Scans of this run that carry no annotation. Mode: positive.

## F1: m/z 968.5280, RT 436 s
```text
<peak mz="968.5184" i="1000"/>
<peak mz="953.0214" i="23"/>
<peak mz="943.4102" i="25"/>
<peak mz="869.2822" i="20"/>
<peak mz="858.4667" i="17"/>
<peak mz="845.9686" i="20"/>
<peak mz="832.9217" i="22"/>
<peak mz="827.8246" i="17"/>
<peak mz="743.4921" i="23"/>
<peak mz="707.1226" i="21"/>
<peak mz="622.3525" i="19"/>
<peak mz="544.1636" i="33"/>
<peak mz="325.1610" i="18"/>
<peak mz="222.0928" i="17"/>
```

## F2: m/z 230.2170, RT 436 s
```text
<peak mz="213.2436" i="149"/>
<peak mz="212.2450" i="236"/>
<peak mz="212.2358" i="312"/>
<peak mz="202.0706" i="43"/>
<peak mz="181.1337" i="49"/>
<peak mz="169.1017" i="37"/>
<peak mz="148.0820" i="59"/>
<peak mz="147.1199" i="42"/>
<peak mz="145.0982" i="53"/>
<peak mz="133.1043" i="49"/>
<peak mz="97.0717" i="83"/>
<peak mz="85.1021" i="74"/>
<peak mz="62.0620" i="103"/>
<peak mz="58.0659" i="1000"/>
```

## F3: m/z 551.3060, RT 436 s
```text
<peak mz="523.1216" i="471"/>
<peak mz="511.1711" i="456"/>
<peak mz="511.1508" i="1000"/>
<peak mz="491.3180" i="860"/>
<peak mz="452.2640" i="583"/>
<peak mz="452.2446" i="398"/>
<peak mz="451.2477" i="241"/>
<peak mz="400.2165" i="287"/>
<peak mz="392.2401" i="430"/>
<peak mz="383.6644" i="425"/>
<peak mz="299.2277" i="266"/>
<peak mz="298.1423" i="333"/>
<peak mz="229.0610" i="241"/>
<peak mz="199.1577" i="230"/>
```

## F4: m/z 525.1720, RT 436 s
```text
<peak mz="489.2967" i="103"/>
<peak mz="301.1083" i="141"/>
<peak mz="287.1060" i="109"/>
<peak mz="287.0956" i="158"/>
<peak mz="283.1189" i="148"/>
<peak mz="265.1100" i="66"/>
<peak mz="262.0870" i="245"/>
<peak mz="261.0841" i="1000"/>
<peak mz="247.0723" i="953"/>
<peak mz="217.0958" i="141"/>
<peak mz="203.0809" i="149"/>
<peak mz="151.0397" i="63"/>
<peak mz="149.1359" i="81"/>
<peak mz="95.0901" i="112"/>
```

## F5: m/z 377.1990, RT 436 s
```text
<peak mz="359.2244" i="612"/>
<peak mz="305.2166" i="387"/>
<peak mz="296.1602" i="432"/>
<peak mz="274.2036" i="346"/>
<peak mz="274.1948" i="1000"/>
<peak mz="274.1789" i="333"/>
<peak mz="267.2136" i="513"/>
<peak mz="231.1253" i="441"/>
<peak mz="197.1483" i="378"/>
<peak mz="194.8566" i="333"/>
<peak mz="190.1229" i="405"/>
<peak mz="176.1088" i="396"/>
<peak mz="150.0513" i="504"/>
<peak mz="146.0796" i="522"/>
```

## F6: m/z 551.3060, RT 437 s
```text
<peak mz="551.3038" i="1000"/>
<peak mz="524.1083" i="149"/>
<peak mz="511.1664" i="509"/>
<peak mz="511.1433" i="311"/>
<peak mz="495.1862" i="126"/>
<peak mz="491.3251" i="133"/>
<peak mz="452.2803" i="244"/>
<peak mz="435.2621" i="143"/>
<peak mz="397.2397" i="135"/>
<peak mz="393.1914" i="166"/>
<peak mz="327.1535" i="152"/>
<peak mz="262.0866" i="135"/>
<peak mz="114.0935" i="132"/>
<peak mz="95.0535" i="146"/>
```

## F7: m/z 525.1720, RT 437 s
```text
<peak mz="425.3421" i="104"/>
<peak mz="301.1427" i="99"/>
<peak mz="301.1178" i="215"/>
<peak mz="287.1052" i="437"/>
<peak mz="265.1170" i="133"/>
<peak mz="265.1069" i="128"/>
<peak mz="262.0871" i="414"/>
<peak mz="261.0881" i="912"/>
<peak mz="248.0652" i="112"/>
<peak mz="247.0687" i="1000"/>
<peak mz="245.1621" i="95"/>
<peak mz="217.0911" i="222"/>
<peak mz="207.0639" i="231"/>
<peak mz="193.0628" i="101"/>
```

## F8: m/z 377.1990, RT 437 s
```text
<peak mz="337.1379" i="204"/>
<peak mz="337.1204" i="414"/>
<peak mz="318.1715" i="204"/>
<peak mz="303.0626" i="204"/>
<peak mz="274.2005" i="1000"/>
<peak mz="233.1514" i="265"/>
<peak mz="221.1580" i="185"/>
<peak mz="215.1481" i="259"/>
<peak mz="213.1288" i="327"/>
<peak mz="203.1389" i="303"/>
<peak mz="200.1304" i="191"/>
<peak mz="131.0853" i="204"/>
<peak mz="122.0583" i="488"/>
<peak mz="119.0889" i="315"/>
```

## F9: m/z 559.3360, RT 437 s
```text
<peak mz="559.3335" i="88"/>
<peak mz="499.3450" i="187"/>
<peak mz="454.3387" i="297"/>
<peak mz="453.3353" i="1000"/>
<peak mz="435.3215" i="138"/>
<peak mz="407.3338" i="124"/>
<peak mz="407.3185" i="102"/>
<peak mz="382.2609" i="231"/>
<peak mz="354.2659" i="724"/>
<peak mz="337.2541" i="148"/>
<peak mz="336.2542" i="629"/>
<peak mz="308.2572" i="122"/>
<peak mz="237.1853" i="204"/>
<peak mz="118.0881" i="73"/>
```

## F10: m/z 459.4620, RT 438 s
```text
<peak mz="358.1629" i="38"/>
<peak mz="343.1428" i="31"/>
<peak mz="231.2536" i="140"/>
<peak mz="230.2498" i="1000"/>
<peak mz="215.0950" i="47"/>
```

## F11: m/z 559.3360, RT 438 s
```text
<peak mz="481.3203" i="152"/>
<peak mz="454.3410" i="215"/>
<peak mz="453.3344" i="1000"/>
<peak mz="435.3238" i="196"/>
<peak mz="407.3304" i="304"/>
<peak mz="400.2646" i="110"/>
<peak mz="382.2633" i="114"/>
<peak mz="355.2619" i="84"/>
<peak mz="354.2665" i="596"/>
<peak mz="337.2620" i="119"/>
<peak mz="336.2651" i="206"/>
<peak mz="336.2512" i="333"/>
<peak mz="308.2698" i="102"/>
<peak mz="237.1862" i="256"/>
```

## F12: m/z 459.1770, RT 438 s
```text
<peak mz="441.1999" i="136"/>
<peak mz="403.1487" i="156"/>
<peak mz="378.3149" i="142"/>
<peak mz="357.1589" i="117"/>
<peak mz="343.1448" i="161"/>
<peak mz="333.1160" i="190"/>
<peak mz="326.1550" i="117"/>
<peak mz="322.9482" i="140"/>
<peak mz="276.1878" i="242"/>
<peak mz="268.1701" i="115"/>
<peak mz="230.2509" i="1000"/>
<peak mz="215.0892" i="145"/>
<peak mz="207.0688" i="132"/>
<peak mz="185.0801" i="142"/>
```

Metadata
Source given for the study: cover crops
Preparation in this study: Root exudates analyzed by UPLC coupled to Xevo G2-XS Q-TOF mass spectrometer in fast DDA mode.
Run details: material: root exudate
Dataset: CoverCrop RootExudates LCMS/MS DDA
